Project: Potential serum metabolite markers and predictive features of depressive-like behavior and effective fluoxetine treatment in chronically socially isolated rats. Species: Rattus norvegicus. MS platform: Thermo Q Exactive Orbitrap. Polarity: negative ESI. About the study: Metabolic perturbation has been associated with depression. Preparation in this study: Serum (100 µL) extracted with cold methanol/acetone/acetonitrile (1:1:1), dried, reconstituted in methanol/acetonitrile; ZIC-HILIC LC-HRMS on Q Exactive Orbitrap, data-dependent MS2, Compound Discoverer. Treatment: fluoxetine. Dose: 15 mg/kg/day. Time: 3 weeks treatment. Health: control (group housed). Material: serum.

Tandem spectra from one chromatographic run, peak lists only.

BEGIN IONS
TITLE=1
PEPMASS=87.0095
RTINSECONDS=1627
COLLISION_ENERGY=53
50.980 206
54.011 222
54.053 208
56.952 306
56.962 295
60.066 230
62.066 252
67.073 275
72.994 303
74.913 293
82.033 241
82.949 244
84.119 310
87.009 999
END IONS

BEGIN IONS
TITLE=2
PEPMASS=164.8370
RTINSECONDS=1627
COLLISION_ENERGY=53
51.561 74
55.844 83
59.331 89
116.867 87
123.753 91
164.837 999
END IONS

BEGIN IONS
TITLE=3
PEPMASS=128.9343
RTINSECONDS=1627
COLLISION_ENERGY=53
53.605 679
55.095 706
66.397 882
70.500 788
72.900 999
89.128 847
105.075 835
118.370 924
END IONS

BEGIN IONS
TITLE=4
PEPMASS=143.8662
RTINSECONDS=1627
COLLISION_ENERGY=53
53.248 616
66.763 696
85.767 850
91.974 846
93.997 810
134.283 999
END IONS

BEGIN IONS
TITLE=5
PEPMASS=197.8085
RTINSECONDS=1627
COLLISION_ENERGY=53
63.962 551
65.172 491
66.824 579
87.424 569
162.840 999
END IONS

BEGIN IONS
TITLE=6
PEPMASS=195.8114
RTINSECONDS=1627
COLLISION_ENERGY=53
50.498 633
57.284 620
58.859 575
59.351 624
72.996 776
118.309 745
132.162 751
160.843 999
164.669 685
END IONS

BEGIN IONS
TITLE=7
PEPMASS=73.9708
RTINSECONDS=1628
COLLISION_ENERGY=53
55.410 999
58.748 886
59.166 815
63.229 945
END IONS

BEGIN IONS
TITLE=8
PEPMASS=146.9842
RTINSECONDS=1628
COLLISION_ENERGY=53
54.221 31
55.621 29
61.988 999
66.324 34
73.634 28
89.025 79
91.975 40
124.295 39
END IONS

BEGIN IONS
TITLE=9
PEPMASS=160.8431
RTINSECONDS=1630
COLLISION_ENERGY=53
62.292 46
72.321 52
77.988 61
78.545 50
85.257 50
93.722 54
111.000 52
115.395 54
160.843 999
END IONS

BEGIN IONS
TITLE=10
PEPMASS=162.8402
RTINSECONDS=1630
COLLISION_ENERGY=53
52.789 17
53.779 21
54.825 23
58.998 18
62.102 23
64.712 24
111.220 24
162.840 999
END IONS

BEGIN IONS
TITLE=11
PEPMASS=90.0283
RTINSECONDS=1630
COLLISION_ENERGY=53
57.081 82
90.028 999
END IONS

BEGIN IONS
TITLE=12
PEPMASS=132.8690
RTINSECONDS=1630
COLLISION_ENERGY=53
53.069 131
63.844 161
66.662 139
102.541 168
105.378 159
126.596 179
132.869 999
END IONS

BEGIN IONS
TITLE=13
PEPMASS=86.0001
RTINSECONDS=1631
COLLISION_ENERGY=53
57.198 204
59.965 193
60.461 187
67.455 240
86.000 999
END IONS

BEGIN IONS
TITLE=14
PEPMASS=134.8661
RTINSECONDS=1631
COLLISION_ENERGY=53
54.580 122
56.989 145
66.691 142
72.170 136
85.495 158
122.002 153
134.866 999
END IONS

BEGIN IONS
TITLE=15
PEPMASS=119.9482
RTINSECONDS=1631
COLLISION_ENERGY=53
52.748 85
54.471 114
56.930 117
61.929 92
61.988 999
65.187 93
96.808 106
END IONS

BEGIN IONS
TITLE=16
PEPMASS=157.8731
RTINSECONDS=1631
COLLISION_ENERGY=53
52.868 288
57.975 999
58.283 354
87.466 309
141.301 320
157.874 467
END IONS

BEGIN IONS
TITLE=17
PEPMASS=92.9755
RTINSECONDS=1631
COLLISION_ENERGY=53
57.495 471
65.014 999
72.667 566
79.120 550
END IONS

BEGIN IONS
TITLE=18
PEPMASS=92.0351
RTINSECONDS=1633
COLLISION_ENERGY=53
50.531 67
92.035 999
END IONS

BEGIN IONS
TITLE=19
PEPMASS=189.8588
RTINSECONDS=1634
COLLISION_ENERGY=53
61.574 67
61.988 992
143.866 999
161.877 560
END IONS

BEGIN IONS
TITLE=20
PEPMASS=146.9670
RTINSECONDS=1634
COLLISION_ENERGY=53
51.126 36
52.415 35
61.345 38
61.988 999
68.353 35
89.025 81
106.364 40
106.386 41
110.097 37
118.744 41
END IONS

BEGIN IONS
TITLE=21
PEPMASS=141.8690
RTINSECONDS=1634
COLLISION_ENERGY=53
59.714 356
84.201 485
84.972 462
87.093 443
103.313 411
104.280 516
141.870 999
END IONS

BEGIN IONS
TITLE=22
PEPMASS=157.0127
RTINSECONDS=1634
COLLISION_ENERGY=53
58.979 188
58.997 163
70.104 178
76.939 172
89.025 999
91.976 208
END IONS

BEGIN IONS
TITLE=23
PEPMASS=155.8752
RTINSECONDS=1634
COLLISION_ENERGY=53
52.177 143
57.975 999
102.401 140
102.587 136
141.051 156
155.876 212
END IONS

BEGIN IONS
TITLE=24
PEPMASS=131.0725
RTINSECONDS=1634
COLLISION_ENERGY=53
50.350 640
61.797 656
62.167 665
81.765 682
85.067 999
88.735 688
99.641 679
111.920 693
113.318 626
END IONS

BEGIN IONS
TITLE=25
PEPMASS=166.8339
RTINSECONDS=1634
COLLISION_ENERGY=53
64.992 929
73.068 847
80.058 888
82.875 957
126.059 999
164.886 920
END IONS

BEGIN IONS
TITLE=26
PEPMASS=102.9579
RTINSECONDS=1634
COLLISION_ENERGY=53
52.737 540
54.152 477
59.014 999
60.447 485
63.792 576
68.240 615
70.492 610
72.840 538
85.262 641
END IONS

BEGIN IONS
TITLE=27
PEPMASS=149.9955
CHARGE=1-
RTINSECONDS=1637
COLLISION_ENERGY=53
72.952 375
103.955 474
106.006 706
126.027 510
149.995 999
END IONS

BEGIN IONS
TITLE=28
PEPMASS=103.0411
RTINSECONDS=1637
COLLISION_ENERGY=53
50.076 629
50.910 739
53.968 716
59.014 849
65.089 681
73.023 763
87.059 881
90.929 679
91.898 810
91.977 919
92.049 775
103.041 999
END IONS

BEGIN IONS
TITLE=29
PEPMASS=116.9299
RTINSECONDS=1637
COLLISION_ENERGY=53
73.030 296
98.851 151
99.927 999
116.930 420
END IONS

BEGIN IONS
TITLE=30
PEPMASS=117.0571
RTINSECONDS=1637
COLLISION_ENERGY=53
51.051 218
72.983 238
73.030 568
99.927 999
103.087 223
END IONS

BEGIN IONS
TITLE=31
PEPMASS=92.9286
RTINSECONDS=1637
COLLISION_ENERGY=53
58.164 609
69.043 678
87.248 999
END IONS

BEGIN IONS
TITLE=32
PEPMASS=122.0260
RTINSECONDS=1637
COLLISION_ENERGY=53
55.933 244
61.988 999
64.896 280
122.026 345
END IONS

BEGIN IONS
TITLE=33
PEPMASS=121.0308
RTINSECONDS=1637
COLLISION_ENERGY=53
61.381 239
69.347 279
70.653 221
91.974 465
121.031 999
END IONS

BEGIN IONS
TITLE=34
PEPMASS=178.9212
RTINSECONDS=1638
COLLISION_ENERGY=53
51.059 346
57.975 999
98.073 394
141.124 405
END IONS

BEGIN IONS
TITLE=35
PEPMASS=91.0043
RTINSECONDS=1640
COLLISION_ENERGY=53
60.781 816
71.895 999
72.260 950
END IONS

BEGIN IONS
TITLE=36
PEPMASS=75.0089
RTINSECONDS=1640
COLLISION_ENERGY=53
50.769 100
51.598 99
56.644 102
73.041 125
75.009 999
END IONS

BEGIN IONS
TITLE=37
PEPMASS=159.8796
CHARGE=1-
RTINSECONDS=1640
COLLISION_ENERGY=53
91.974 364
98.903 220
141.869 999
159.880 566
END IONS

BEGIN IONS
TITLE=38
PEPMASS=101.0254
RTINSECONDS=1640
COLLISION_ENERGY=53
77.885 907
78.690 999
END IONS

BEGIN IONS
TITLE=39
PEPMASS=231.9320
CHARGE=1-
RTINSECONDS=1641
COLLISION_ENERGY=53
54.316 806
58.273 779
76.115 805
77.260 823
120.197 916
128.987 999
136.089 862
146.434 880
148.753 918
156.575 834
166.964 955
210.607 936
212.530 929
END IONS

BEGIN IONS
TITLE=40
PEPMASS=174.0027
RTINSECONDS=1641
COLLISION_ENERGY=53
50.489 300
55.136 383
57.736 367
58.240 360
61.988 999
91.155 414
126.357 429
137.301 356
141.214 457
169.679 463
END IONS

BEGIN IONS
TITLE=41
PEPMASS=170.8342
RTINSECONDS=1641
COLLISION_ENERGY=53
51.915 725
53.034 999
67.561 934
97.748 920
124.152 946
END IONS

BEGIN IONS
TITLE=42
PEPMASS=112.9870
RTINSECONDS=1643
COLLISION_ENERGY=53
55.554 62
68.163 76
68.996 999
89.201 69
100.579 71
103.056 66
107.659 79
END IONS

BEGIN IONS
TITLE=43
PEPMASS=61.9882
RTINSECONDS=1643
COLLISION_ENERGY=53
61.988 999
END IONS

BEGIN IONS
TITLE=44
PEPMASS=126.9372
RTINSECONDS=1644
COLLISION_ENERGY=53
50.466 254
70.142 313
82.947 999
90.165 365
99.257 330
113.704 329
END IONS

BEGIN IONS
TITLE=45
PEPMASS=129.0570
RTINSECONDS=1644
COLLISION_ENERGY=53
55.661 643
69.881 748
84.944 999
87.728 689
91.974 705
99.470 700
117.440 778
118.231 753
118.380 834
END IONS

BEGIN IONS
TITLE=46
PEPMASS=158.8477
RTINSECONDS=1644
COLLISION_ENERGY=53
54.047 500
60.453 551
64.075 631
95.430 665
112.581 737
132.443 630
138.749 643
158.848 999
END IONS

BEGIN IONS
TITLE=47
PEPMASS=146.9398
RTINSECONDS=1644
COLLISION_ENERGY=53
61.988 999
89.025 95
94.117 49
95.061 48
120.975 48
END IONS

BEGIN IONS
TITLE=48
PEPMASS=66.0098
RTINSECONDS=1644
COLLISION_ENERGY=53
56.135 45
62.133 43
66.010 999
END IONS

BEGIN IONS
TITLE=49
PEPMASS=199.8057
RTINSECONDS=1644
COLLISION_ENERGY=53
51.229 790
76.318 796
94.872 919
112.753 951
124.677 999
167.425 959
END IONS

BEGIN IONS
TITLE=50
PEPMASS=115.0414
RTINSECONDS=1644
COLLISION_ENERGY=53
70.318 974
71.173 913
77.939 920
83.482 901
91.571 968
101.574 999
END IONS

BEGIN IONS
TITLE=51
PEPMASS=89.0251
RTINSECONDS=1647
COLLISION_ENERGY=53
71.014 28
87.009 21
89.025 999
END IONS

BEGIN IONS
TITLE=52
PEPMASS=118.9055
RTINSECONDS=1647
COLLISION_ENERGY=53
52.263 712
60.682 791
62.624 999
73.901 800
77.029 843
81.350 800
84.151 791
92.897 846
97.840 990
END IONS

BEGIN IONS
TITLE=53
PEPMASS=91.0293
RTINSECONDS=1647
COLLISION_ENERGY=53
61.572 501
62.790 552
71.189 459
71.391 615
73.996 465
87.347 572
91.029 999
END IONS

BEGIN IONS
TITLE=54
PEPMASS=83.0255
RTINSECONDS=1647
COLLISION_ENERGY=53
51.255 247
54.536 204
56.565 257
72.799 247
83.026 999
END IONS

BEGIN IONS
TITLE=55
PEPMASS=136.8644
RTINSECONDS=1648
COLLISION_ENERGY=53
64.077 578
85.630 594
93.036 956
124.807 618
131.326 685
136.864 999
END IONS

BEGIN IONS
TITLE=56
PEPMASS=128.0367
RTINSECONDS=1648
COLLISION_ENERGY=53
55.823 764
56.075 981
56.450 932
60.007 796
74.113 865
79.393 795
90.906 999
END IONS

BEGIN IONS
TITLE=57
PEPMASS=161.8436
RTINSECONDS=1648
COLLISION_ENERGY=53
60.968 284
91.977 421
143.866 999
END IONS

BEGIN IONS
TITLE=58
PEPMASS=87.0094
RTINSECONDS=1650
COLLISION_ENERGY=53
51.637 281
54.797 327
87.009 999
END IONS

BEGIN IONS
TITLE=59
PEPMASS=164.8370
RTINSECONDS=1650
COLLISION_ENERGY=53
50.174 74
51.703 69
51.803 81
71.196 75
80.413 87
98.835 86
108.246 92
109.364 99
164.837 999
END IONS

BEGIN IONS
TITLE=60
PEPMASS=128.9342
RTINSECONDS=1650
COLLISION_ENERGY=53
53.709 554
56.941 521
76.337 591
84.944 999
91.472 538
95.490 567
118.060 556
END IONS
